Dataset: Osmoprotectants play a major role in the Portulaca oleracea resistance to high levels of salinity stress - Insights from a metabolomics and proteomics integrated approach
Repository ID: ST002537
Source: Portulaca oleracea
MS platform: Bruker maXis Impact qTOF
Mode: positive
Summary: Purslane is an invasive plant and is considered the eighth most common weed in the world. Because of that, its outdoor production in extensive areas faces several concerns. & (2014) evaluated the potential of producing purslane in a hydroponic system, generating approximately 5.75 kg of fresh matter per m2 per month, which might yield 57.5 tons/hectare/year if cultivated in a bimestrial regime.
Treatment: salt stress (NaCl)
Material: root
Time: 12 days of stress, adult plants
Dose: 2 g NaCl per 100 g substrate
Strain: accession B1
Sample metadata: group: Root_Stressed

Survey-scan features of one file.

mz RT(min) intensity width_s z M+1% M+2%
286.225 0.08 1.6e3 3 - - -
585.562 0.08 1.5e3 3 - - -
748.035 0.08 1.5e3 4 - - -
948.024 0.08 1.5e3 4 - - -
429.409 0.08 1.3e3 3 - - -
308.150 0.08 1.3e3 3 - - -
796.737 0.08 1.3e3 4 - - -
487.451 0.08 1.2e3 3 - - -
802.555 0.08 1.1e3 3 - - -
421.404 0.08 1.1e3 2 - - -
454.301 0.09 1.6e3 2 - - -
678.478 0.09 1.6e3 2 - - -
358.318 0.09 1.5e3 3 - - -
296.260 0.09 1.5e3 2 - - -
604.441 0.09 1.3e3 3 - - -
536.612 0.09 1.2e3 2 - - -
1574.981 0.09 1.2e3 3 - - -
364.250 0.09 9.9e2 3 - - -
354.337 0.09 1.6e3 2 - - -
424.365 0.09 1.5e3 4 - - -
352.212 0.09 1.4e3 2 - - -
432.280 0.09 1.4e3 2 - - -
382.368 0.09 1.3e3 2 - - -
407.336 0.09 1.3e3 2 - - -
442.335 0.09 1.3e3 2 - - -
328.207 0.09 9.1e2 4 - - -
512.415 0.09 8.4e2 3 - - -
344.227 0.10 1.2e3 15 - - -
1293.948 0.10 9.7e2 4 - - -
375.002 0.11 1.6e3 2 - - -
641.623 0.11 1.4e3 3 - - -
1267.044 0.11 1.2e3 3 - - -
628.378 0.11 1.1e3 3 - - -
922.775 0.12 1.2e3 2 - - -
424.896 0.14 1.3e3 4 - - -
372.320 0.14 1.0e3 18 - - -
300.896 0.15 1.2e3 7 - - -
780.555 0.15 8.5e2 7 2 87 -
926.166 0.15 7.5e2 3 - - -
925.662 0.18 8.2e2 4 - - -
